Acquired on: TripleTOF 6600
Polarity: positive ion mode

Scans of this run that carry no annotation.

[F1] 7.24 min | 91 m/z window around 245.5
m/z|intensidade
141.9545|0.28
149.0201|0.42
182.9599|0.45
205.0825|0.30
207.0288|0.39
217.1041|0.49
223.0606|1.00
223.9863|0.35
239.0866|0.32
267.0594|0.27
271.9572|0.29
277.1292|0.82
279.1564|0.66
281.0488|0.45

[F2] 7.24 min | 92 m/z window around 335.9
m/z|intensidade
258.8606|0.07
272.8789|0.06
281.0486|1.00
282.0495|0.24
283.0444|0.13
297.0797|0.66
298.0804|0.18
299.0717|0.27
300.8751|0.07
301.1394|0.34
308.0845|0.12
313.9022|0.12
355.0639|0.09
371.0996|0.08

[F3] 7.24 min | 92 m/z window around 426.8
m/z|intensidade
120.0789|0.36
166.0840|1.00
173.1263|0.26
201.1200|0.22
272.1594|0.17
343.1952|0.19
396.2200|0.74
396.7194|0.26
407.2036|0.37
415.1923|0.41
509.2635|0.17
608.3351|0.39
613.2939|0.45
626.3476|0.45

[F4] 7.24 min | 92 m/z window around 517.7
m/z|intensidade
263.1375|0.67
371.7949|0.23
441.7978|1.00
442.7995|0.38
443.7974|0.27
445.7935|0.68
446.7941|0.18
449.7870|0.19
459.8111|0.19
540.0208|0.20
540.2747|0.27
541.2315|0.19
800.3010|0.33
840.4016|0.16

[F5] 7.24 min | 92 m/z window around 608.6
m/z|intensidade
166.0844|0.28
199.1775|0.32
246.1257|0.26
457.2388|0.30
528.2371|0.26
559.5486|0.25
559.8037|0.41
598.7909|0.60
599.2927|0.30
626.3538|0.31
643.8463|0.34
644.3616|0.23
913.4850|1.00
923.4619|0.25

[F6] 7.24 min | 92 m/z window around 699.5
m/z|intensidade
403.2315|0.31
516.3114|0.21
663.3736|0.35
738.0381|0.22
779.3622|0.49
780.3658|0.18
791.4370|0.34
878.4319|1.00
879.4359|0.47
920.4775|0.23
991.5176|0.38
1074.5233|0.21
1091.5486|0.43
1092.5457|0.27

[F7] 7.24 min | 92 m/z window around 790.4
m/z|intensidade
272.1588|0.10
284.1576|0.09
343.1949|0.10
449.2367|1.00
450.2382|0.21
520.2733|0.18
591.3096|0.09
608.3349|0.20
626.3457|0.22
791.4248|0.90
792.4312|0.33
793.4322|0.10
803.3311|0.09
813.4051|0.23

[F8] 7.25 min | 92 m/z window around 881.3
m/z|intensidade
329.1793|0.11
449.2422|0.23
450.2407|0.09
701.3849|0.46
702.3959|0.17
738.4457|0.17
777.3182|0.11
801.3128|0.09
802.3248|0.10
871.4304|0.11
905.2634|1.00
906.2752|0.33
907.2642|0.19
921.2281|0.11

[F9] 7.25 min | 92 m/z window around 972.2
m/z|intensidade
701.3915|0.63
702.3889|0.21
703.3933|0.13
717.3655|0.11
738.4542|0.19
803.3271|1.00
804.3229|0.27
805.3253|0.11
819.2973|0.16
840.3926|0.52
841.3926|0.12
905.2841|0.11
956.9991|0.09
957.5022|0.10

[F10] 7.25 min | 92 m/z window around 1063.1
m/z|intensidade
773.3051|0.44
785.3666|0.58
800.3003|0.73
879.4344|0.41
883.3715|0.41
1070.4988|0.55
1084.4038|0.52
1084.4309|0.49
1085.4100|0.71
1087.4456|0.46
1106.0425|0.57
1106.5645|1.00
1107.5620|0.44
1120.5521|0.48

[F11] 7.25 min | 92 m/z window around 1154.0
m/z|intensidade
799.6849|0.33
899.2388|0.42
903.2377|0.35
932.2653|0.35
966.6360|0.40
977.4159|0.36
1070.3732|0.42
1117.0507|0.52
1128.5729|0.39
1136.6354|0.43
1169.5951|0.35
1196.6007|1.00
1197.5881|0.40
1199.5491|0.33

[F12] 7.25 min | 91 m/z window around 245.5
m/z|intensidade
141.9563|0.32
149.0205|0.39
182.9590|0.62
205.0812|0.31
207.0299|0.35
208.9411|0.30
214.9137|0.28
217.1031|0.30
223.0611|1.00
223.9867|0.45
267.0593|0.33
269.9551|0.33
279.1566|0.49
281.0473|0.43

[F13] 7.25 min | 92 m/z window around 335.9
m/z|intensidade
281.0480|1.00
282.0492|0.27
283.0444|0.19
297.0801|0.77
298.0804|0.20
299.0699|0.32
301.1374|0.42
308.0865|0.18
313.9016|0.15
362.1396|0.14
362.8044|0.15
367.4653|0.94
367.7949|0.54
368.1324|0.16

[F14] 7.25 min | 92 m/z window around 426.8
m/z|intensidade
120.0784|0.41
166.0837|1.00
173.1255|0.24
272.1596|0.18
343.1964|0.20
396.2137|0.53
396.7224|0.18
407.2048|0.25
415.1909|0.38
449.2329|0.20
608.3353|0.28
613.2933|0.36
626.3410|0.40
627.3531|0.15

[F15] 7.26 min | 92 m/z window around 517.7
m/z|intensidade
263.1371|1.00
264.1391|0.16
441.7976|0.20
445.7919|0.11
531.7208|0.35
532.2180|0.18
542.7098|0.19
543.2092|0.14
550.6923|0.25
551.1944|0.13
772.3041|0.11
783.2859|0.11
800.2999|0.56
801.3008|0.24

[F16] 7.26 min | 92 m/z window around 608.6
m/z|intensidade
166.0832|0.54
199.1783|0.45
246.1213|0.42
528.2315|0.63
559.5543|0.39
559.7952|0.56
598.7931|0.78
599.3035|0.55
609.3593|0.62
626.3494|0.52
643.8491|0.44
913.4673|1.00
914.4810|0.52
923.4659|0.51

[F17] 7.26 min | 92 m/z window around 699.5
m/z|intensidade
403.2294|0.25
663.3748|0.39
719.3470|0.25
719.6722|0.30
732.3567|0.23
779.3612|0.56
791.4371|0.30
878.4266|1.00
879.4299|0.31
1034.5084|0.23
1074.5002|0.23
1091.5457|0.24
1092.5428|0.37
1120.5438|0.32

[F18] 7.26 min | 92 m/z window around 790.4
m/z|intensidade
449.2347|1.00
450.2366|0.21
520.2702|0.14
591.3154|0.12
608.3382|0.14
626.3447|0.24
746.0715|0.12
783.2885|0.11
791.4202|0.79
792.4318|0.41
800.2968|0.14
803.3229|0.11
813.3994|0.30
814.4162|0.12

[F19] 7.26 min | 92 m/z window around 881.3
m/z|intensidade
173.1234|0.31
449.2388|0.49
701.3858|0.56
702.4045|0.25
710.5736|0.21
746.4749|0.21
768.4382|0.19
803.3329|0.28
878.4104|0.20
905.2578|1.00
906.2613|0.26
906.2924|0.23
921.2462|0.19
1009.4253|0.23

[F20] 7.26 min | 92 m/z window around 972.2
m/z|intensidade
670.5665|0.18
701.3846|1.00
702.3873|0.43
738.4541|0.56
803.3201|0.99
803.3607|0.34
804.3384|0.63
805.3200|0.31
840.3962|0.64
841.3911|0.22
957.0068|0.18
957.4958|0.20
1002.7057|0.19
1138.5811|0.21

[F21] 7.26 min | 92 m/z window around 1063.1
m/z|intensidade
263.1394|0.32
436.1618|0.24
772.3052|0.53
782.2910|0.31
783.2833|0.27
800.2954|0.84
801.3004|0.30
1063.4402|0.20
1084.4110|1.00
1085.4050|0.47
1085.4446|0.24
1086.4121|0.29
1100.3789|0.43
1101.3760|0.20

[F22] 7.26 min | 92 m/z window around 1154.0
m/z|intensidade
630.3433|0.49
918.2970|0.41
980.3383|0.36
985.3754|0.43
1001.3329|0.77
1002.3391|0.45
1003.3618|0.70
1007.3761|0.53
1098.3684|0.44
1102.4037|0.37
1124.3157|0.41
1196.5909|1.00
1197.5660|0.38
1197.6195|0.62

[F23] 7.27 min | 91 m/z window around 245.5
m/z|intensidade
141.9565|0.30
149.0205|0.50
154.9997|0.26
182.9584|0.58
205.0825|0.30
207.0300|0.35
208.9424|0.26
217.1029|0.29
223.0606|1.00
223.9862|0.50
239.0861|0.26
267.0591|0.33
279.1561|0.41
281.0488|0.39

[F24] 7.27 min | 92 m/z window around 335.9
m/z|intensidade
281.0487|0.32
282.0478|0.09
297.0789|0.22
301.1382|0.12
362.1404|0.18
362.4726|0.13
362.8053|0.22
363.1362|0.09
367.4648|1.00
367.8004|0.58
368.1338|0.21
372.7855|0.29
373.1238|0.18
405.6283|0.09

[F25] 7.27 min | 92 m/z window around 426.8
m/z|intensidade
120.0783|0.71
166.0830|1.00
201.1209|0.17
272.1671|0.18
396.2178|0.69
396.7218|0.21
407.2082|0.32
415.1892|0.35
425.1835|0.18
449.2367|0.23
449.7873|0.19
608.3333|0.29
613.2889|0.32
626.3420|0.45

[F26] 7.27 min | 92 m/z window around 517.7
m/z|intensidade
263.1374|1.00
264.1397|0.14
493.1899|0.09
531.7213|0.36
532.2225|0.18
542.7070|0.20
543.2103|0.11
550.6910|0.25
551.1929|0.15
772.3043|0.09
782.2882|0.09
783.2809|0.10
800.3012|0.58
801.3032|0.23

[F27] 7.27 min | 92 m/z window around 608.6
m/z|intensidade
120.0777|0.50
166.0829|0.70
187.1428|0.38
528.2344|0.54
554.6635|0.55
559.8022|0.47
598.8012|0.54
599.2931|0.49
609.3537|0.48
637.2661|0.40
913.4714|1.00
914.4666|0.50
923.4639|0.47
930.3743|0.63

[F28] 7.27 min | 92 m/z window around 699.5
m/z|intensidade
129.1006|0.25
227.1003|0.28
403.2230|0.28
616.5585|0.23
663.3773|0.34
719.6912|0.24
779.3574|0.29
791.4379|0.28
861.4276|0.24
878.4340|1.00
991.5128|0.31
1009.4331|0.21
1091.5355|0.27
1120.5511|0.26

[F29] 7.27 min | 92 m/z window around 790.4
m/z|intensidade
449.2385|1.00
450.2390|0.19
626.3463|0.25
772.3026|0.44
773.3069|0.22
782.2911|0.47
783.2798|0.28
791.4291|0.98
792.4231|0.25
800.3025|0.95
801.2960|0.37
813.4106|0.55
835.3919|0.45
836.3904|0.29

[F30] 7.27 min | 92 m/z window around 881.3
m/z|intensidade
173.1244|0.35
551.2566|0.39
619.3430|0.32
701.3813|0.45
711.3643|0.36
779.3615|0.71
848.4471|0.39
878.4272|1.00
879.4319|0.48
893.4250|0.33
905.2623|0.78
906.2787|0.49
991.5099|0.67
1120.5542|0.59

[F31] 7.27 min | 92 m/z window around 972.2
m/z|intensidade
701.3779|0.30
803.3300|1.00
804.3232|0.18
805.3189|0.29
840.3965|0.55
841.4070|0.20
900.4344|0.18
956.9794|0.21
957.5114|0.38
1002.4952|0.19
1059.5649|0.20
1083.3706|0.20
1100.3890|0.22
1101.4165|0.31

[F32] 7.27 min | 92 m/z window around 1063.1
m/z|intensidade
263.1369|0.32
772.3027|0.39
782.2871|0.31
783.2856|0.22
800.2990|0.85
801.3007|0.33
1062.4263|0.25
1084.4103|1.00
1085.4154|0.61
1086.4137|0.25
1100.3817|0.56
1101.3802|0.30
1106.3984|0.38
1107.3964|0.23

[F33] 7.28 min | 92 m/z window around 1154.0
m/z|intensidade
493.1891|0.88
621.2555|0.37
630.3498|0.51
800.2976|0.38
1001.3442|1.00
1002.3483|0.71
1007.3558|0.52
1017.3054|0.56
1098.3330|0.55
1099.3346|0.33
1100.3787|0.79
1101.3824|0.42
1124.2933|0.56
1144.4982|0.58

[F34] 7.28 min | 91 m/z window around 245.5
m/z|intensidade
149.0199|0.54
182.9588|0.54
205.0850|0.36
207.0297|0.41
208.9413|0.31
217.1045|0.37
223.0628|1.00
223.9848|0.64
263.1356|0.42
267.0606|0.44
279.1555|0.68
281.0479|0.53
281.1522|0.39
283.1514|0.40

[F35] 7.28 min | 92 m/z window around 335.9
m/z|intensidade
120.0786|0.07
281.0488|0.16
297.0789|0.11
362.1357|0.21
362.4711|0.14
362.8015|0.21
363.1389|0.07
367.4647|1.00
367.7995|0.52
368.1328|0.21
372.7892|0.29
373.1239|0.15
373.4555|0.09
405.6295|0.10

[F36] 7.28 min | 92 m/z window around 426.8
m/z|intensidade
120.0783|0.83
166.0839|1.00
385.4340|0.36
387.4920|0.55
387.8283|0.27
396.2139|0.46
415.1949|0.24
438.6922|0.35
441.8002|0.29
473.6678|0.24
498.1940|0.23
608.3362|0.29
613.2903|0.26
626.3443|0.35

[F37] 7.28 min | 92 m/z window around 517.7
m/z|intensidade
263.1371|1.00
264.1393|0.14
493.1906|0.13
531.7203|0.43
532.2231|0.20
542.7086|0.23
543.2097|0.13
550.6921|0.26
551.1938|0.15
772.3047|0.10
782.2887|0.11
783.2817|0.09
800.3005|0.59
801.3031|0.23

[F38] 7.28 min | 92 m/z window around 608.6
m/z|intensidade
120.0794|0.37
166.0825|0.52
187.1411|0.52
554.6630|0.53
577.6509|0.30
580.7409|0.43
581.2415|0.28
643.8490|0.28
779.3638|0.39
878.4322|0.54
879.4365|0.26
913.4606|0.38
930.3773|1.00
931.3781|0.48

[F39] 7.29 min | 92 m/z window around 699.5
m/z|intensidade
129.0997|0.39
173.1270|0.43
658.3763|0.31
661.5590|0.34
663.3784|0.34
704.2407|0.34
720.0162|0.35
738.3693|0.31
779.3603|0.45
878.4269|1.00
879.4307|0.45
991.5133|0.45
1076.4744|0.31
1092.5402|0.59

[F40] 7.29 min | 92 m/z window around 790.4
m/z|intensidade
449.2328|0.23
636.2082|0.15
637.2411|0.11
772.3055|0.33
773.3065|0.13
782.2856|0.47
783.2830|0.30
791.4260|0.27
800.2946|1.00
801.3025|0.40
802.3013|0.12
813.4066|0.23
835.3920|0.57
836.3886|0.25

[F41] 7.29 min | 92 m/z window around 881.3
m/z|intensidade
277.1181|0.19
294.1429|0.19
551.2566|0.30
664.3444|0.31
779.3643|0.39
857.4018|0.36
857.8975|0.27
876.3812|0.18
878.4351|1.00
879.4319|0.42
991.5192|0.64
992.5132|0.28
1120.5665|0.60
1121.5779|0.23

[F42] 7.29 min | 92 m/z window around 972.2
m/z|intensidade
472.2729|0.47
794.4812|0.46
803.3189|1.00
804.3308|0.49
813.9272|0.43
831.3559|0.45
840.3911|0.94
930.3781|0.83
957.0024|0.77
957.5089|0.47
957.9825|0.47
964.3572|0.92
965.5060|0.43
1085.3882|0.54

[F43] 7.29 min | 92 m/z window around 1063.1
m/z|intensidade
263.1362|0.26
772.3051|0.28
782.2899|0.29
783.2856|0.22
800.2984|0.73
801.3024|0.28
1062.4365|0.19
1084.4100|1.00
1085.4158|0.57
1086.4154|0.30
1100.3790|0.48
1101.3818|0.31
1106.3955|0.58
1107.3964|0.29

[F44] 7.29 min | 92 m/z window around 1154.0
m/z|intensidade
493.1867|0.75
612.3318|0.29
621.2404|0.36
1001.3337|0.70
1002.3493|0.40
1007.3582|0.34
1017.3013|0.31
1092.3491|0.39
1098.3477|0.36
1100.3696|0.51
1101.3656|0.37
1144.5018|1.00
1145.5093|0.61
1160.4752|0.25

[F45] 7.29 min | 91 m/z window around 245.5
m/z|intensidade
149.0213|0.48
182.9582|0.61
205.0831|0.49
207.0286|0.34
217.1043|0.37
223.0607|1.00
223.9854|0.50
239.0880|0.29
263.1367|0.30
267.0603|0.49
279.1545|0.71
281.0500|0.43
281.1522|0.76
283.1492|0.46

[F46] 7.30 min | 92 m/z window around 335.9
m/z|intensidade
120.0785|0.08
281.0489|0.17
297.0784|0.12
362.1378|0.22
362.4720|0.15
362.8036|0.21
363.1376|0.10
367.4634|1.00
367.7988|0.52
368.1327|0.22
372.7872|0.32
373.1209|0.15
373.4547|0.10
405.6298|0.10

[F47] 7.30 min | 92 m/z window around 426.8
m/z|intensidade
120.0788|0.76
166.0832|0.54
187.1420|0.37
385.0960|0.17
385.4373|0.24
387.4933|1.00
387.8300|0.69
392.8294|0.31
396.2168|0.27
438.6924|0.38
438.9421|0.22
441.7978|0.17
473.6725|0.35
498.1958|0.19

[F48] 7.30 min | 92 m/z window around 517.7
m/z|intensidade
263.1375|1.00
264.1392|0.14
493.1904|0.18
531.7205|0.46
532.2227|0.22
542.7097|0.22
543.2115|0.13
550.6923|0.27
551.1954|0.14
772.3046|0.09
782.2914|0.10
800.3016|0.60
801.3047|0.23
802.3024|0.09

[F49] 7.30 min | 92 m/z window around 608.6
m/z|intensidade
120.0779|0.39
166.0835|0.54
187.1421|0.53
554.6617|0.28
572.7587|0.30
580.7422|0.66
581.2445|0.30
584.5881|0.30
630.3447|0.50
779.3622|0.47
878.4336|0.73
879.4338|0.30
930.3782|1.00
931.3842|0.41

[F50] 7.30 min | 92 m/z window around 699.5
m/z|intensidade
129.0988|0.39
173.1256|0.37
227.1000|0.40
621.1049|0.35
657.3616|0.62
664.3416|0.40
673.3564|0.36
689.3543|0.31
697.3528|0.50
779.3726|0.86
878.4276|1.00
879.4464|0.35
991.5135|0.61
1092.5236|0.69

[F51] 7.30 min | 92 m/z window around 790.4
m/z|intensidade
449.2359|0.27
657.3720|0.17
759.2963|0.19
772.3043|0.30
782.2901|0.43
783.2902|0.37
784.2943|0.15
791.4230|0.27
800.2975|1.00
801.3055|0.31
802.2997|0.17
813.4145|0.26
835.3929|0.39
836.3880|0.20

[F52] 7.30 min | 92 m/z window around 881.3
m/z|intensidade
277.1187|0.24
294.1454|0.20
551.2558|0.32
664.3391|0.36
779.3657|0.56
857.4100|0.26
868.4001|0.21
868.8963|0.21
878.4330|1.00
879.4350|0.48
991.5173|0.68
992.5167|0.31
1120.5619|0.60
1121.5769|0.47

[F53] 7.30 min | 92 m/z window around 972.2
m/z|intensidade
173.1241|0.38
201.1246|0.37
701.3860|0.42
756.4774|0.37
803.3354|0.61
804.3472|0.47
819.4523|0.37
847.4557|0.57
930.3755|0.47
956.9929|0.59
957.4850|1.00
964.9761|0.42
1100.3748|0.45
1101.3750|0.52

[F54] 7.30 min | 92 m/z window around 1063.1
m/z|intensidade
263.1385|0.24
772.3069|0.37
782.2911|0.37
783.2831|0.25
800.2982|0.79
801.3033|0.32
1062.4329|0.22
1084.4116|1.00
1085.4152|0.58
1086.4194|0.23
1100.3790|0.55
1101.3837|0.31
1106.3969|0.64
1107.4021|0.37

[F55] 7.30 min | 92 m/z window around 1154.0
m/z|intensidade
371.1902|0.25
484.2741|0.25
493.1894|0.68
603.2357|0.28
612.3321|0.39
621.2496|0.31
1001.3505|0.65
1007.3497|0.51
1017.3025|0.26
1018.3215|0.25
1098.3555|0.32
1100.3770|0.44
1144.5098|1.00
1145.5123|0.43

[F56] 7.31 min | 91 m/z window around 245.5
m/z|intensidade
149.0214|0.36
182.9583|0.74
205.0838|0.36
207.0295|0.32
208.9407|0.29
211.0906|0.47
223.0615|1.00
223.9862|0.58
263.1353|0.41
267.0604|0.32
279.1570|0.47
281.0483|0.53
281.1548|0.44
283.1529|0.46

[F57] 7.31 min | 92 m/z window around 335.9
m/z|intensidade
120.0778|0.10
281.0476|0.26
297.0804|0.18
301.1367|0.08
362.1354|0.20
362.4681|0.13
362.8042|0.22
367.4639|1.00
367.7984|0.56
368.1324|0.25
372.7896|0.32
373.1243|0.16
373.4579|0.09
405.6290|0.12

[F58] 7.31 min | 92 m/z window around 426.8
m/z|intensidade
120.0790|0.98
166.0830|0.60
187.1410|0.47
387.4941|1.00
387.8309|0.65
392.8196|0.36
396.2164|0.33
438.6899|0.69
438.9434|0.35
439.1902|0.27
449.7829|0.25
473.6718|0.42
498.2018|0.24
626.3481|0.29

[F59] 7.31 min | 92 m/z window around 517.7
m/z|intensidade
263.1371|1.00
264.1393|0.14
493.1900|0.25
531.7209|0.41
532.2241|0.22
542.7086|0.21
543.2090|0.12
550.6927|0.24
551.1949|0.14
630.3427|0.11
782.2899|0.10
783.2826|0.09
800.3011|0.59
801.3027|0.23

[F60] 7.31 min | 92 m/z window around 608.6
m/z|intensidade
120.0782|0.38
166.0834|0.49
187.1423|0.42
554.6622|0.32
572.7552|0.29
573.2587|0.23
580.7396|0.53
581.2365|0.27
779.3636|0.48
878.4313|0.66
879.4319|0.36
913.4485|0.26
930.3752|1.00
931.3779|0.39

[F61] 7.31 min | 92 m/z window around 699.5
m/z|intensidade
129.1016|0.33
173.1271|0.44
299.1694|0.42
472.2703|0.26
657.3599|0.40
671.3490|0.35
689.3594|1.00
690.3564|0.38
697.3517|0.78
779.3502|0.30
878.4225|0.48
879.4301|0.24
1092.5228|0.39
1120.5515|0.24

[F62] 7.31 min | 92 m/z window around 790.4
m/z|intensidade
436.1588|0.24
449.2364|0.68
476.1707|0.21
657.3575|0.41
759.3026|0.39
772.3037|0.33
782.2904|0.48
783.2826|0.27
791.4252|0.62
792.4277|0.33
800.2940|1.00
801.2948|0.38
813.4236|0.24
835.3917|0.29

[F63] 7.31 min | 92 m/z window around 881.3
m/z|intensidade
277.1150|0.23
294.1405|0.24
551.2521|0.25
664.3337|0.31
779.3633|0.54
780.3591|0.21
857.4149|0.32
878.4308|1.00
879.4371|0.48
991.5175|0.70
992.5226|0.38
1120.5538|0.65
1121.5618|0.30
1177.5836|0.28

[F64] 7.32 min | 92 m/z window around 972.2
m/z|intensidade
173.1255|0.81
786.5617|0.47
806.5770|0.51
827.0587|0.63
859.4702|0.45
882.3700|0.65
930.3727|0.65
956.9974|1.00
957.4862|0.86
958.4895|0.50
965.5128|0.56
975.9598|0.55
1138.5940|0.52
1170.6072|0.46

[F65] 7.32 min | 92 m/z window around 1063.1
m/z|intensidade
263.1349|0.23
436.1605|0.18
772.3068|0.34
782.2850|0.31
800.3023|0.82
801.2956|0.25
1062.4347|0.20
1084.4109|1.00
1085.4128|0.58
1086.4083|0.26
1100.3773|0.53
1101.3857|0.29
1106.3970|0.47
1107.3943|0.23

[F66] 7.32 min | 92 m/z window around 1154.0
m/z|intensidade
371.1836|0.27
416.2146|0.25
484.2742|0.38
493.1887|0.79
494.1933|0.28
499.2393|0.25
630.3402|0.43
1001.3380|0.25
1100.3761|0.30
1106.3953|0.28
1122.5308|0.36
1144.5048|1.00
1145.5149|0.48
1160.4832|0.37

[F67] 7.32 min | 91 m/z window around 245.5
m/z|intensidade
141.9556|0.29
149.0202|0.49
182.9586|0.53
205.0837|0.44
207.0308|0.34
211.0914|0.39
214.9149|0.26
217.1034|0.46
223.0617|1.00
223.9853|0.47
230.8882|0.29
267.0602|0.27
279.1566|0.57
281.0490|0.50

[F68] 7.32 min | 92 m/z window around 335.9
m/z|intensidade
281.0474|0.56
282.0486|0.14
297.0785|0.35
299.0662|0.14
301.1378|0.18
345.1833|0.12
347.1823|0.12
362.1382|0.25
362.8015|0.18
367.4644|1.00
367.8000|0.53
368.1312|0.20
372.7854|0.26
373.1220|0.14

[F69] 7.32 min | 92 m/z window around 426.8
m/z|intensidade
120.0784|1.00
166.0833|0.72
187.1393|0.42
387.4928|0.36
387.5103|0.19
387.8296|0.21
392.8275|0.20
438.7000|0.27
441.7979|0.32
445.7917|0.21
449.7835|0.29
473.6722|0.33
498.2072|0.28
626.3455|0.31

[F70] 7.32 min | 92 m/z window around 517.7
m/z|intensidade
263.1377|1.00
264.1400|0.15
441.7976|0.10
493.1892|0.29
531.7219|0.34
532.2206|0.19
542.7084|0.21
543.2094|0.12
550.6908|0.27
551.1946|0.12
630.3429|0.14
782.2886|0.10
800.3009|0.51
801.3021|0.23

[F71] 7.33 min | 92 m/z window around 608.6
m/z|intensidade
120.0792|0.40
166.0831|0.49
187.1414|0.55
572.7537|0.32
580.7365|0.41
581.2438|0.34
630.3412|0.26
643.8483|0.32
779.3641|0.40
878.4346|0.78
879.4376|0.31
913.4589|0.41
930.3758|1.00
931.3759|0.35

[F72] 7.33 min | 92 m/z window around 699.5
m/z|intensidade
129.0991|0.09
263.1340|0.10
292.1252|0.10
299.1672|0.32
398.2355|0.21
468.2437|0.09
671.3488|0.19
689.3568|1.00
690.3654|0.39
691.3598|0.10
697.3610|0.19
711.3428|0.13
712.3246|0.08
737.3412|0.09

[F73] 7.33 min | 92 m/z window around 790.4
m/z|intensidade
173.1242|0.40
449.2366|0.91
471.2882|0.30
472.2742|0.34
657.3621|0.51
772.3058|0.34
782.2922|0.77
783.2796|0.37
788.4127|0.33
791.4287|0.66
792.4206|0.39
797.3516|0.30
800.3053|1.00
801.3102|0.49

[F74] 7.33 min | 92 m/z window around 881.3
m/z|intensidade
276.1312|0.22
277.1173|0.19
551.2612|0.22
664.3325|0.28
779.3628|0.58
878.4359|1.00
879.4353|0.56
991.5245|0.62
992.5158|0.40
993.5159|0.20
1120.5547|0.60
1121.5638|0.32
1122.5710|0.21
1177.5908|0.23

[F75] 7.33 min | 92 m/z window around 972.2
m/z|intensidade
173.1267|0.53
471.2769|0.44
714.5422|0.42
729.3130|0.45
762.6145|0.39
783.4631|0.41
837.3948|0.45
948.9893|0.34
951.4941|0.45
952.2731|0.48
956.9957|0.74
957.5106|1.00
957.9863|0.50
968.4875|0.36

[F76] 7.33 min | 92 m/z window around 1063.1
m/z|intensidade
263.1357|0.24
476.1795|0.14
493.1959|0.20
772.3077|0.49
782.2969|0.31
783.2744|0.17
800.3010|0.69
801.3015|0.30
1084.4094|1.00
1085.4146|0.68
1086.4191|0.29
1100.3812|0.49
1101.3896|0.19
1106.3970|0.23

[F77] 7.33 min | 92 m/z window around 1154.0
m/z|intensidade
371.1984|0.36
416.2155|0.36
493.1923|1.00
595.3137|0.36
612.3268|0.42
621.2471|0.41
630.3384|0.83
897.3255|0.35
953.3657|0.34
1002.3624|0.44
1144.4783|0.37
1144.5062|0.54
1145.5272|0.97
1161.4589|0.49

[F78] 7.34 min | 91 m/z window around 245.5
m/z|intensidade
149.0204|0.58
182.9597|0.61
205.0838|0.36
207.0320|0.42
211.0927|0.36
214.9140|0.33
217.1039|0.36
223.0605|1.00
223.9839|0.61
267.0591|0.27
269.9544|0.28
271.9535|0.32
279.1564|0.53
281.0480|0.44

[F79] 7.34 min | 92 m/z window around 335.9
m/z|intensidade
281.0479|1.00
282.0505|0.32
283.0476|0.20
297.0816|0.62
298.0793|0.23
299.0616|0.24
301.1392|0.32
345.1841|0.52
345.6826|0.21
347.1819|0.50
347.6812|0.19
364.1572|0.23
367.4661|0.82
367.7953|0.34

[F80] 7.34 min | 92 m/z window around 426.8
m/z|intensidade
120.0783|0.94
166.0827|1.00
371.7934|0.29
387.8309|0.29
388.1644|0.27
388.6337|0.41
396.2177|0.29
415.1942|0.24
441.7961|0.33
445.7125|0.27
449.7919|0.31
626.2617|0.26
626.3452|0.24
725.3312|0.41

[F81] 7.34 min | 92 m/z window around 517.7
m/z|intensidade
263.1366|1.00
264.1396|0.16
441.8017|0.29
442.8020|0.12
445.7930|0.23
493.1924|0.40
531.7201|0.37
532.2246|0.18
542.7092|0.21
550.6891|0.24
630.3448|0.17
782.2907|0.12
800.3012|0.60
801.3011|0.21

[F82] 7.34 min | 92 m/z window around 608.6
m/z|intensidade
120.0777|0.51
166.0835|0.64
187.1409|0.63
457.2317|0.47
580.7418|0.37
643.8531|0.42
644.3543|0.42
779.3643|0.37
780.3824|0.48
878.4254|0.38
879.4467|0.39
913.4615|0.60
930.3726|1.00
931.3818|0.43

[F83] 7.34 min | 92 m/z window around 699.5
m/z|intensidade
263.1370|0.20
292.1262|0.08
299.1691|0.33
398.2391|0.22
468.2402|0.10
485.2749|0.10
671.3536|0.15
672.3490|0.11
689.3630|1.00
690.3615|0.38
691.3642|0.08
697.3574|0.11
711.3354|0.07
737.3487|0.10

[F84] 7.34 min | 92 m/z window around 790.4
m/z|intensidade
129.1003|0.29
449.2390|0.82
456.2436|0.43
471.2843|0.28
472.2709|0.30
756.4503|0.32
760.2906|1.00
776.3776|0.33
782.2985|0.31
783.2997|0.28
791.4050|0.30
792.4318|0.33
813.4135|0.40
814.4096|0.36

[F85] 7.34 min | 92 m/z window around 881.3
m/z|intensidade
664.3268|0.48
742.2914|0.48
779.3563|0.59
836.3801|0.41
857.4026|0.52
878.4310|1.00
879.4372|1.00
890.4033|0.50
906.4549|0.62
907.4489|0.40
991.5267|0.65
992.5261|0.49
1120.5586|0.81
1121.5870|0.42

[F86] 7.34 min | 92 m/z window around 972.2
m/z|intensidade
173.1256|0.53
320.1216|0.51
340.1848|0.58
456.2455|0.81
742.3654|0.63
754.6088|0.66
893.3846|0.72
956.9861|1.00
957.4894|0.83
958.6061|0.74
1009.5098|0.59
1138.6062|0.53
1140.2188|0.75
1144.5802|0.62

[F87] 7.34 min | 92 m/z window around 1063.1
m/z|intensidade
476.1721|0.32
689.2850|0.33
755.3049|0.34
772.3047|0.51
782.2911|0.62
800.2941|0.78
801.3065|0.38
865.5458|0.34
916.3707|0.40
1062.4126|0.31
1084.4037|1.00
1084.4417|0.49
1086.4124|0.33
1100.3898|0.58

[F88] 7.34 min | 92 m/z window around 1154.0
m/z|intensidade
484.2666|0.61
493.1970|0.86
815.5277|0.48
855.3315|0.64
882.3935|0.45
901.8734|0.46
910.2943|0.46
958.3823|0.52
973.3501|0.47
980.4901|0.48
1013.3801|0.56
1117.3718|0.45
1144.4919|1.00
1144.5372|0.60

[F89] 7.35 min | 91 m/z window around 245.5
m/z|intensidade
149.0204|0.65
182.9587|0.67
205.0824|0.41
207.0297|0.48
208.9414|0.35
214.9135|0.37
217.1041|0.44
223.0619|1.00
223.9857|0.63
267.0606|0.36
269.9572|0.56
271.9547|0.46
279.1583|0.61
281.0497|0.53

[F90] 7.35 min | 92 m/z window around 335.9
m/z|intensidade
281.0473|1.00
282.0466|0.26
297.0782|0.65
299.0647|0.21
299.1693|0.16
301.1397|0.35
345.1814|0.75
345.6842|0.25
347.1789|0.71
347.6808|0.26
364.1546|0.42
367.4622|0.18
369.6563|0.16
398.2340|0.25

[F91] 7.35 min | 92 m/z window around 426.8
m/z|intensidade
120.0783|0.64
166.0839|0.79
371.7918|0.35
387.4931|0.31
388.6312|1.00
389.1292|0.36
399.3452|0.29
413.8107|0.27
418.7961|0.25
430.8859|0.28
441.7950|0.39
449.7833|0.43
626.2606|0.36
725.3265|0.47
